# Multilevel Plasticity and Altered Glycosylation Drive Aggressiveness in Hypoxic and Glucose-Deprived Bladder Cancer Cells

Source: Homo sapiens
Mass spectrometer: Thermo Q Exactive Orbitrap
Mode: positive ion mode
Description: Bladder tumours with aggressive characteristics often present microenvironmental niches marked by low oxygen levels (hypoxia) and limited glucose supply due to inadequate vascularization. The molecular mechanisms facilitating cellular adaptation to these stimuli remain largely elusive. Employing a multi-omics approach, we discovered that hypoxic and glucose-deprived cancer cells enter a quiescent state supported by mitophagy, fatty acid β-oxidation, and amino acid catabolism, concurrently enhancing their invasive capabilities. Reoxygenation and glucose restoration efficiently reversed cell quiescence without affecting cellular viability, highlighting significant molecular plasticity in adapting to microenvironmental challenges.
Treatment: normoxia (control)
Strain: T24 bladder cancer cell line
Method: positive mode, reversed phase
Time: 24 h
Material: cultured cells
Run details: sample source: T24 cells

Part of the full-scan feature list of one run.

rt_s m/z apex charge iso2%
2 113.9514 8.0e4 - -
2 136.0160 1.6e5 - -
5 168.0162 4.2e4 - -
6 132.0808 5.1e4 - -
6 237.1161 4.6e4 - -
8 136.0052 8.2e4 - -
8 209.1536 4.5e4 - -
9 113.9767 8.3e4 - -
9 141.9538 7.4e4 - -
9 98.5157 7.3e4 - -
9 164.1150 5.7e4 - -
9 257.9674 4.8e4 - -
10 167.9819 6.5e4 - -
10 169.9897 5.1e4 - -
10 179.0718 4.7e4 - -
10 119.0398 4.2e4 - -
13 99.0142 3.1e5 - -
13 141.9645 1.5e5 - -
13 149.9560 7.6e4 - -
13 97.0289 5.2e4 - -
13 172.9931 5.1e4 - -
15 136.0284 1.3e5 - -
15 392.2872 5.3e4 - -
17 113.9601 1.4e5 - -
17 136.0164 1.4e5 - -
17 528.4985 6.3e4 - -
18 184.9857 5.6e4 - -
19 139.0205 7.2e4 - -
19 214.0896 5.1e4 - -
20 135.9805 1.2e5 - -
20 113.9325 1.2e5 - -
20 98.5156 8.7e4 - -
20 109.0764 5.0e4 - -
20 292.0601 5.0e4 - -
20 179.0720 4.5e4 - -
22 136.0172 1.4e5 - -
22 113.9511 9.1e4 - -
22 136.0047 8.4e4 - -
22 115.9681 5.7e4 - -
22 120.0281 5.4e4 - -
22 162.0549 5.3e4 - -
22 204.0447 5.1e4 - -
22 104.0428 4.2e4 - -
23 136.0379 1.0e5 - -
23 113.9767 9.6e4 - -
23 137.9644 5.9e4 - -
23 119.0496 5.4e4 - -
24 139.0193 6.4e4 - -
24 512.4752 6.0e4 - -
24 124.0187 5.3e4 - -
24 104.9082 4.9e4 - -
26 98.5158 5.6e4 - -
26 105.9556 5.5e4 - -
26 265.9661 5.3e4 - -
27 120.0282 5.6e4 - -
28 113.9600 1.4e5 - -
28 294.8627 5.5e4 - -
30 109.0228 6.8e4 - -
30 167.9819 5.6e4 - -
30 128.9999 5.3e4 - -
30 219.1127 5.0e4 - -
30 132.9706 4.9e4 - -
31 172.0184 5.9e4 - -
31 165.9828 4.8e4 - -
32 136.0163 1.5e5 - -
32 90.0090 1.2e5 - -
32 113.9696 9.9e4 - -
32 141.9531 8.4e4 - -
32 232.0137 5.8e4 - -
32 123.0553 4.7e4 - -
34 184.9856 6.2e4 - -
34 130.1590 5.3e4 - -
35 178.9459 9.4e4 - -
35 115.5389 7.1e4 - -
35 130.9716 6.9e4 - -
35 80.0253 6.7e4 - -
35 139.9823 6.4e4 - -
35 143.0703 4.9e4 - -
36 113.9967 1.5e5 - -
37 136.0641 1.5e5 - -
39 201.0608 3.4e5 - -
39 83.0152 3.1e5 - -
39 101.0256 3.0e5 - -
39 168.0254 3.0e5 - -
39 74.0329 2.7e5 - -
39 265.0154 2.7e5 - -
39 95.0444 2.7e5 - -
39 165.0509 2.5e5 - -
39 239.9664 2.5e5 - -
39 145.0095 2.3e5 - -
39 105.0037 2.2e5 - -
39 123.9550 2.1e5 - -
39 141.0508 2.0e5 - -
39 221.9307 1.9e5 - -
39 86.9933 1.8e5 - -
39 216.9507 1.7e5 - -
39 94.5473 1.3e5 - -
39 171.9591 1.2e5 - -
39 125.9538 1.2e5 - -
39 146.0299 1.2e5 - -
